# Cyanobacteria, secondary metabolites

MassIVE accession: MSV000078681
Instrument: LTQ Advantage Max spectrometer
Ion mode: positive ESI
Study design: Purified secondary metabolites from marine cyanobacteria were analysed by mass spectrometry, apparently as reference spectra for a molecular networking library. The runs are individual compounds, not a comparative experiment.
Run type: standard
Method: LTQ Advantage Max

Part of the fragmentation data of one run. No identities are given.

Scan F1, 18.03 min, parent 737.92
720.177 43
496.197 63
495.584 20
478.240 75
457.378 32
404.814 100
403.847 8
366.980 10
282.267 25
215.064 13

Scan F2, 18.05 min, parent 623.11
605.526 32
604.482 100
600.436 35
579.312 44
525.322 40
507.054 40
494.448 48
491.590 34
439.673 35
323.785 36

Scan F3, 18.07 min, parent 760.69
742.489 3
729.579 3
728.499 7
717.554 38
716.538 100
698.526 2
631.537 4
474.350 3
378.240 11

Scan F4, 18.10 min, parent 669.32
646.746 20
625.417 18
624.335 21
620.920 18
579.522 59
578.855 15
524.370 18
523.564 100
464.220 69
282.242 61

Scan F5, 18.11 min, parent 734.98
717.604 14
703.142 15
693.395 12
690.676 11
675.521 42
674.486 100
672.792 9
654.469 10
643.140 10
389.094 9

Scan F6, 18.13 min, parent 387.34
377.810 2
357.907 10
356.940 100
350.883 5
349.987 7
349.071 9
348.252 3
339.384 5
338.334 79
308.355 8

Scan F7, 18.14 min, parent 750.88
732.449 100
707.746 27
706.592 46
692.468 40
691.490 55
614.635 41
604.483 77
523.821 34
479.171 36
464.438 32

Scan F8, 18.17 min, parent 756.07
697.558 2
696.464 51
659.453 100
599.471 16

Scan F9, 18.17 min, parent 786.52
727.458 24
726.428 80
692.511 20
691.372 73
674.511 21
673.461 100
672.465 73
561.425 14
560.371 46
500.320 15

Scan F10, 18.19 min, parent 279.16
204.837 100
204.132 11
148.907 25

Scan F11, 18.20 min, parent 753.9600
728.215 21
723.590 97
705.559 100
704.811 55
675.206 36
671.486 15
619.953 16
615.222 27
464.196 25
386.950 24

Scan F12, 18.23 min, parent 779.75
736.632 10
735.599 37
730.288 10
719.508 33
718.772 7
464.351 7
413.138 9
412.041 100
390.414 11
388.855 11

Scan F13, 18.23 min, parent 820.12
788.587 29
787.367 81
761.461 30
760.493 53
759.521 100
732.422 32
727.476 34
690.454 44
675.469 41
614.555 31

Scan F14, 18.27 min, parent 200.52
196.872 7
158.156 4
144.050 7
130.108 15
115.998 34
101.962 83
100.058 5
87.882 100
73.910 14
71.012 7

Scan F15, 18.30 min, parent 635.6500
617.455 43
592.491 16
591.505 100
590.695 19
573.461 14
478.363 25
477.389 10
407.255 14
406.248 11
251.132 9

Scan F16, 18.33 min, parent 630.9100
622.204 13
621.424 12
608.735 100
605.362 10
599.673 12
586.672 5
552.070 4
516.710 4
439.258 11
325.406 7

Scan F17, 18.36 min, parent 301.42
284.040 10
283.329 13
276.906 8
272.902 22
247.974 15
245.127 100
240.184 15
229.191 8
181.002 10
170.928 9

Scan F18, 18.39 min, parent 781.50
735.825 8
722.643 69
708.357 46
685.578 100
684.971 12
679.662 15
611.385 7
412.374 8
405.007 11
397.892 11

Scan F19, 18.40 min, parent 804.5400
773.641 4
772.541 7
745.566 45
744.559 100
743.927 9
477.298 2
395.264 2
394.294 10

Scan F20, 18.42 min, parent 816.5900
785.542 3
784.442 7
757.529 36
756.568 100
477.358 2
394.359 10

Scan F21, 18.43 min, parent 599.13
581.065 100
580.299 15
570.792 21
569.281 29
556.369 14
487.499 18
472.492 23
465.658 18
459.428 67
458.351 25

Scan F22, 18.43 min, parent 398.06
389.412 30
388.378 29
381.361 19
379.220 9
376.112 26
375.322 100
349.920 9
332.798 7
259.035 11
256.108 14

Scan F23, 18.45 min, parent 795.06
750.606 15
749.906 6
595.536 4
536.126 95
535.473 22
514.735 7
476.279 100
475.651 7
363.251 5
280.124 5

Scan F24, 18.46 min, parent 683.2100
665.487 7
622.637 12
598.419 13
597.300 57
593.191 100
557.401 6
435.438 6
419.495 24
391.139 9
315.196 6

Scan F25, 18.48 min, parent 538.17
510.555 25
505.512 7
503.652 14
484.275 7
478.418 100
477.704 28
465.423 9
396.999 16
394.796 7
329.404 10

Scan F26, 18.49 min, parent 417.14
401.863 9
400.949 100
388.026 4
386.970 82
370.973 23

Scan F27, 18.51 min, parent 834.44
816.469 19
802.389 100
784.570 6
775.474 5
774.535 7
760.509 6
746.554 5
732.486 11
690.451 27
673.497 4

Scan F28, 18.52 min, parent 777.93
745.586 11
734.711 17
733.500 100
732.489 16
731.560 10
718.621 12
717.511 8
410.920 39
395.830 13
387.781 12

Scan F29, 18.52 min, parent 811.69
794.206 100
779.959 18
693.177 14
690.185 28
678.390 14
495.984 22
420.372 19
401.814 20
297.353 41
283.225 19

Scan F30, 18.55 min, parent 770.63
711.513 36
710.541 99
696.467 4
674.453 31
673.494 100
656.453 2
614.533 7
613.490 16
600.476 2
346.273 4

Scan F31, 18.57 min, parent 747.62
729.567 18
714.533 38
704.528 40
703.496 100
687.521 23
620.540 22
619.392 70
476.310 14
410.837 21
365.178 20

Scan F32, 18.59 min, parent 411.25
395.014 100
380.835 63
364.955 18

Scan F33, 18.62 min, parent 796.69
778.546 100
764.733 10
737.607 13
713.026 8
699.565 10
619.663 11
538.141 13
410.835 33
405.904 12
404.972 18

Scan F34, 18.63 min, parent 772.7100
713.563 3
712.491 62
711.771 11
710.710 3
676.450 4
675.468 100
674.632 40
673.523 4
615.589 12
614.548 5

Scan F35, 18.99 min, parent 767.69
742.305 23
737.645 75
719.501 62
718.900 100
689.195 31
670.787 8
630.425 10
629.388 31
478.224 27
394.041 40

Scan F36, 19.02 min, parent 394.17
384.911 14
364.904 7
363.954 100
357.724 5
355.690 4
354.799 6
353.799 10
345.922 30
345.204 70
315.393 6

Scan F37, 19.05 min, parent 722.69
704.005 12
495.979 100
478.194 73
452.126 15
340.047 3
282.261 3

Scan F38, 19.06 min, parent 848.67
816.538 4
789.668 11
788.580 25
775.574 42
774.563 100
493.298 2
424.372 2
411.260 2
410.309 13

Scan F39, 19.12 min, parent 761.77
718.639 31
717.549 100
716.684 18
712.455 15
633.407 10
589.198 8
518.298 7
479.429 13
474.387 9
379.262 7

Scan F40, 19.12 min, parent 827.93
809.257 14
768.560 5
553.166 55
552.060 64
528.250 7
527.292 12
493.286 18
479.261 100
478.126 70
380.010 7

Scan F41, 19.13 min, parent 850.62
817.421 5
790.596 5
789.486 21
777.570 5
776.622 26
775.585 100
774.680 12
411.297 5
410.288 6

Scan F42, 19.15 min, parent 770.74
711.522 17
710.488 48
674.496 28
673.493 100
629.541 4
614.617 4
613.511 13

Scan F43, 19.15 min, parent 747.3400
714.468 2
704.963 5
703.643 19
702.531 100
701.466 17
700.366 4
697.936 2
684.638 5
478.152 3
363.248 5

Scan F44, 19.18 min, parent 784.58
725.507 7
724.536 21
711.519 23
710.501 76
688.472 29
687.482 100
627.498 3
614.563 5
613.503 16
410.005 7

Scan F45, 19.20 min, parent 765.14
690.690 11
689.815 8
684.442 8
498.262 14
496.993 100
496.033 46
479.286 13
478.203 19
373.013 7
308.174 6

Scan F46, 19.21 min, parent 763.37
740.612 6
718.652 8
713.578 4
709.504 3
690.048 9
689.322 7
495.928 100
478.265 25
452.166 4
417.868 15

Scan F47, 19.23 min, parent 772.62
713.504 3
712.493 56
711.581 49
710.883 11
675.473 60
674.529 100
673.657 22
630.612 4
615.545 7
614.567 12

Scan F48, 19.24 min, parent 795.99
778.531 28
751.531 39
721.712 57
710.672 34
699.294 73
539.167 76
496.496 28
495.859 100
479.277 63
478.288 52

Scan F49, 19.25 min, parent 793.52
749.607 71
748.615 100
733.597 27
732.614 42
538.137 15
478.134 27
419.718 16
418.833 15
418.042 19
410.440 19

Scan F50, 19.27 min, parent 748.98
703.569 24
673.583 24
634.832 36
605.688 26
603.272 33
538.148 100
510.126 29
489.326 24
478.279 53
379.297 33

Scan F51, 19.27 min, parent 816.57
757.517 4
756.506 12
743.511 13
742.527 39
688.485 23
687.501 100
673.544 4
614.610 4
613.542 10
378.273 3

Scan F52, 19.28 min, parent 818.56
759.681 34
758.624 93
757.726 22
743.618 42
742.987 13
689.480 25
688.521 100
687.795 40
614.517 10
394.248 9

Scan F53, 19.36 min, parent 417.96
401.993 6
401.212 5
387.413 30
380.340 100
365.078 4
364.385 6
360.965 12
352.979 74
352.324 13
315.692 9

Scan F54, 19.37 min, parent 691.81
631.640 29
621.512 22
567.433 53
560.475 21
550.657 21
523.109 28
497.105 100
496.282 70
479.299 64
478.513 44

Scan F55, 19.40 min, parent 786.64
727.474 10
726.546 73
725.561 100
724.720 16
689.479 24
688.516 31
687.667 8
628.535 4
363.381 5
362.268 4

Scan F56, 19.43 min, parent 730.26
700.667 30
693.346 25
685.427 33
680.948 19
668.354 28
632.544 18
417.683 53
416.944 100
401.298 32
387.296 24

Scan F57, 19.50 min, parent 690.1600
631.679 34
630.490 73
629.576 100
628.709 40
615.572 22
609.618 23
601.070 32
592.676 20
434.149 19
332.068 23

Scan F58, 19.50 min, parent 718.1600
699.216 26
673.546 34
575.777 25
556.709 19
523.766 27
463.715 57
461.249 25
405.409 68
336.157 22
282.116 100
